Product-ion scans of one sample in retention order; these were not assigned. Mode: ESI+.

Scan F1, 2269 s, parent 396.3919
223.1178 999
378.4090 473
241.1984 204
379.3608 163
336.3606 78
284.3368 72
337.2300 66
283.1319 59
298.0411 54
205.0144 51
256.1975 40
282.2787 39
361.3872 38
339.1838 35
209.2456 35
338.3418 34
285.7389 33
312.0582 31
364.3983 30
213.0707 30
353.2494 29
354.3859 28
159.0111 27
153.1171 27
292.3172 27
152.0608 26
224.1357 26
251.2106 26

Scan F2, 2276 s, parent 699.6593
681.4298 999
682.3267 961
641.3983 480
519.5843 409
657.5308 391
601.5679 342
429.4358 335
614.6689 330
639.4941 330
615.3773 302
579.5792 300
583.2740 265
613.6483 219
640.5195 213
611.2330 202
362.8768 192
589.3930 187
656.3117 187
597.6891 179
644.2368 173
563.3895 161
638.6083 156
440.3323 155
305.2614 151
683.6810 151
690.9257 149
537.3757 149
377.7318 139

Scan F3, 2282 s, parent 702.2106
445.0692 999
667.1252 755
429.1018 679
371.0948 633
355.1549 276
685.5116 230
223.0174 217
684.6146 192
364.2934 157
683.6723 133
297.0542 123
533.6207 119
642.3754 118
617.1670 109
281.0234 106
665.8434 89
646.0991 75
519.2122 71
644.4330 70
651.1382 69
503.3264 67
315.1448 61
341.0996 55
463.1859 52
643.5292 52
664.9563 48
207.0232 45
649.3943 42

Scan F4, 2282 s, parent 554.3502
217.0174 999
100.1116 131
128.9531 120
107.8984 60
351.0597 58
392.7608 57
424.8685 57
252.8601 56
295.2270 54
100.8726 54
518.5769 53
276.7595 50
224.8549 46

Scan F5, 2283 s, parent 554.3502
216.9080 999
360.2894 273
536.4514 74
537.4206 46
495.3399 19
494.1719 17
535.5651 15
473.1302 15
496.4622 13
519.3564 11
518.2599 10

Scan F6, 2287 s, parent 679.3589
661.6055 999
662.5276 999
594.3176 512
660.7720 473
621.4255 472
619.4175 342
243.2862 285
623.4415 278
603.2584 248
184.0270 222
591.4393 188
509.5049 173
537.3547 162
635.3799 131
491.8842 118
636.7018 117
566.6679 114
557.4412 105
449.2680 102
671.0319 100
340.2471 100
605.4701 99
519.3483 98
494.3706 95
643.7274 95
540.4552 94
321.0744 88
443.9977 83

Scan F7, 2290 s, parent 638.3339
582.2433 999
526.1808 728
337.0219 407
394.0874 354
393.0860 349
525.1766 244
338.0245 182
470.1186 152
469.1138 98
581.2426 82
128.9524 70
147.1152 69
148.1196 60
239.0451 60
469.0390 44
360.0937 43
464.9325 42
553.2838 42
492.2813 40
490.9242 40
219.9797 38
174.0358 38
252.0119 37
149.8855 37
344.3225 36
248.2897 33

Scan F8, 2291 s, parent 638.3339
582.3065 999
581.1458 125
621.4358 119
620.4175 40
526.2990 36
301.0184 15
578.5137 15
553.0373 15
583.2903 12
311.3088 12
553.9034 12
596.4017 12
525.4908 10

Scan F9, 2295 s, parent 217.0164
157.0647 999
173.0386 648
199.1587 490
155.1115 466
189.1744 168
158.1343 92
128.9992 51
118.8967 44
105.0069 42
198.1882 39
111.0661 38
114.0078 37
159.1585 37
115.0288 36
125.1240 34
200.1671 32
130.0666 22
175.9902 20
161.1549 18
171.0956 18
99.0660 16
143.0777 12

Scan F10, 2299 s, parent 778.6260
441.4345 999
760.6569 530
683.4011 245
694.2465 184
761.7024 167
593.6525 121
693.4488 111
637.6752 110
579.6577 88
735.2628 87
184.1336 84
736.4080 78
643.4594 66
718.5975 65
769.9124 61
360.3062 54
728.7269 52
716.7539 51
636.4033 50
647.7218 49
641.9845 46
743.7654 44
655.5977 41
560.3630 41
719.7483 41
465.4127 39
696.6457 38
440.4162 38

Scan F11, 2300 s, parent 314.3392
296.3208 999
297.2321 194
272.0659 26
254.1975 26
117.0559 19
273.1766 19
255.0301 17
229.0196 15
187.1694 15
97.1297 14
279.2301 12
256.0512 12
171.1228 12
269.1734 11

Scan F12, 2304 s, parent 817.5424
632.3033 999
576.2991 726
688.4056 188
219.1541 103
575.4554 38
631.0164 37
800.6900 34
507.2598 32
687.4427 32
799.6252 22
431.1892 17
481.2444 11
538.3223 11

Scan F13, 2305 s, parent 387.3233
201.0730 999
370.3193 115
219.0793 85
173.0377 75
369.2792 74
202.1562 27
352.3622 16
331.2601 15
255.1635 12
351.2623 12

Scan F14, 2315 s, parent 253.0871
235.1056 999
210.9001 701
194.9957 488
193.0156 464
207.1888 274
196.0481 210
59.0565 195
236.2494 185
217.1847 154
225.2818 92
151.1234 83
139.0306 75
137.0492 74
191.1009 68
169.0419 66
197.1683 66
138.0658 60
176.9831 46
218.1438 39
123.0740 39
175.1301 35
109.0969 34
194.1276 28
128.9430 28
221.1694 26
147.0464 26
125.0463 25
179.1360 25

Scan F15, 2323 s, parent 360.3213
360.3184 999
342.2813 146
305.1375 65
288.2877 61
343.2279 50
318.3061 36
175.0620 34
205.1019 31
274.9668 29
257.2592 26
290.3080 19
147.1478 16
212.2084 14
243.7375 14
234.2521 14
275.8626 13
344.3698 12
303.1090 12
215.1083 12
261.2210 11
315.3702 11
189.0747 10
285.3318 10
319.0989 10
118.8625 10
201.1233 10
222.0823 9
300.1452 9

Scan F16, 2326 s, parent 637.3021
581.2403 999
637.3020 313
525.1773 221
393.0848 56
337.0240 13

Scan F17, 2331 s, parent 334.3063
316.2853 999
306.3052 351
274.2109 331
240.1744 304
250.2912 253
220.0450 189
109.0725 178
165.1821 176
292.2724 169
252.3152 156
247.3120 151
157.0201 147
290.2389 139
152.0900 135
234.2693 133
187.1435 131
208.0977 128
261.0922 127
123.9329 124
224.1449 122
299.2440 97
128.9619 95
276.7267 89
237.9553 88
278.3146 84
190.1877 82
212.1772 79
320.2291 76

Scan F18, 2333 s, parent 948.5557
863.4591 999
685.7447 560
931.7690 466
312.3868 457
637.4326 396
286.9931 338
930.7363 285
864.6642 142
890.6669 140
622.5557 125
889.9124 124
866.6342 113
917.7023 112
820.6507 105
684.8651 96
918.3578 95
906.5073 86
671.6592 83
643.2593 83
888.6405 81
349.0352 79
909.1944 77
907.9839 76
904.4763 73
844.6539 73
828.6992 73
581.4465 72
927.7078 71

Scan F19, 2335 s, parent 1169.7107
1084.8944 999
575.5253 613
1125.1726 420
1142.2358 413
1139.9801 408
980.6222 347
1121.8048 304
922.5189 285
1005.2260 257
1128.0311 231
439.1419 214
975.4874 212
985.4683 200
885.7296 195
826.5225 195
643.7831 183
848.2787 182
918.5443 181
1111.4829 179
712.6412 161
787.1229 124
1082.5483 123
1088.1163 119
977.0519 111
800.0048 107
342.2852 97
504.5255 88
811.4509 79

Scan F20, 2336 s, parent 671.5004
385.2452 999
653.5771 105
269.1926 104
203.1284 65
612.6857 62
613.4332 56
654.4662 50
587.3076 44
573.5960 40
185.1689 35
343.2334 33
211.0369 31
143.0809 31
636.5882 29
209.1089 29
611.3195 28
293.1742 25
227.2755 25
187.1293 24
199.1302 24
171.0642 22
173.1223 22
597.5275 22
271.2561 21
189.2351 21
585.6066 20
586.2338 19
175.1244 18

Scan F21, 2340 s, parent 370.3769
195.0355 999
352.3561 280
116.9675 111
329.0060 88
268.9492 65
300.3254 61
310.9957 56
353.0432 45
128.9530 31
159.0144 20
118.9832 15
282.3149 15
192.8972 14
161.0299 14
91.9430 11
169.1118 10
206.9741 10
222.8241 10

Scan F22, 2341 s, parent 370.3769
352.3499 999
329.0446 222
353.2223 184
300.3592 127
194.9954 103
310.1712 67
295.0484 64
282.3509 48
202.0562 35
314.3394 32
311.0411 29
328.2092 25
325.3640 24
326.8354 22
289.0610 21
362.4424 21
123.0457 19
324.3888 18
238.1603 17
288.1672 15
335.3626 15
239.1819 14
198.2231 13
227.0085 13
285.0248 13
244.1914 12
298.2064 12
303.1764 12

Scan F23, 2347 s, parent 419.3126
275.0866 999
127.0216 810
293.1281 555
85.0326 259
148.9335 165
261.0474 104
71.0391 100
289.0822 92
141.0588 76
113.1188 60
401.3869 56
307.1614 32
167.0269 29
279.1386 24
99.0714 24

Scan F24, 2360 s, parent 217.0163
157.0246 999
173.0337 794
199.0223 752
155.0111 726
175.0238 235
157.9987 188
176.0995 165
111.0311 102
180.1461 59
95.0945 37
129.0855 36
173.9071 33
189.0774 25
135.0838 21
156.1028 20
161.0790 19
154.1540 19
109.1429 18
69.1028 17
131.0003 15
77.0091 14
147.1167 14
194.0869 14
113.9144 13
107.0868 12
136.0806 12

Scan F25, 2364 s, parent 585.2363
568.1001 999
211.1099 313
339.9706 165
566.8038 73
472.5498 33
565.9243 25
527.4001 25
568.7640 21
525.3718 18
445.5044 16
500.0897 14
576.9812 14
511.6041 13
501.8180 11
299.1908 11
549.5772 10
473.5573 10
391.4760 10

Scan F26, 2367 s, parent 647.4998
361.2520 999
269.1960 147
629.4836 96
203.1901 81
171.0438 38
184.0328 37
287.1786 29
185.1201 29
611.5154 27
199.1505 24
157.0393 23
201.1310 23
555.6461 22
585.6583 22
343.2521 20
563.5419 20
591.4587 20
589.6855 19
145.0039 18
483.4984 18
187.1355 17
213.1876 17
630.5250 17
311.2298 17
359.4409 17
215.0889 16
271.3052 16
325.3278 15

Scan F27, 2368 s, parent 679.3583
662.5561 999
661.6000 953
660.6871 487
619.8124 349
643.4692 293
183.9632 291
621.0295 273
591.4318 236
653.3765 228
644.4906 199
594.4716 164
593.6970 161
595.2990 158
671.0143 157
621.7157 155
395.2224 151
610.2361 148
391.4598 132
561.5576 131
269.1082 130
623.5237 122
589.4878 118
447.0223 112
475.0623 109
317.2366 107
283.2892 105
624.4252 101
329.2413 101

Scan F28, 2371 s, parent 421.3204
403.3240 999
277.1583 476
276.1765 459
127.0902 444
404.3460 257
275.2184 227
128.0637 211
361.3764 126
363.0253 125
295.2404 119
294.1844 111
85.0547 99
149.0217 93
123.1074 69
291.2276 67
129.1025 67
337.1230 60
263.3161 59
155.0157 58
309.1750 57
150.0330 48
359.1674 45
72.0777 42
338.9769 42
380.2629 41
293.2784 38
243.2240 38
207.2437 38

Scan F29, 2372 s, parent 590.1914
590.1931 999
128.9531 83
133.0845 64
432.2484 56
563.3978 54
302.8844 52
104.1399 51
195.0113 50
101.9809 50
519.0196 50
151.9693 50
279.7196 46
133.0561 44

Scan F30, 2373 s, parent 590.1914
573.5850 999
572.5593 355
571.5297 194
545.9364 81
504.9000 81
530.3123 74
531.0654 68
532.2045 68
447.3407 63
579.2027 61
334.3420 60
529.5121 57
527.4711 52
508.1880 47
440.4482 42
379.3004 40
515.5449 39
543.5856 36
582.2230 35
517.3637 35
476.7974 34
449.6683 33
403.9509 32
548.6859 31
221.1768 31
554.5544 30
555.3977 28
265.2967 28

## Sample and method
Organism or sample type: Homo sapiens
Mass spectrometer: LTQ Orbitrap Velos
Material: Calu-3 2B4 cells
Time: 24 hours
Treatment: icMERS-CoV infection
Method: lipidomics, positive mode
Study: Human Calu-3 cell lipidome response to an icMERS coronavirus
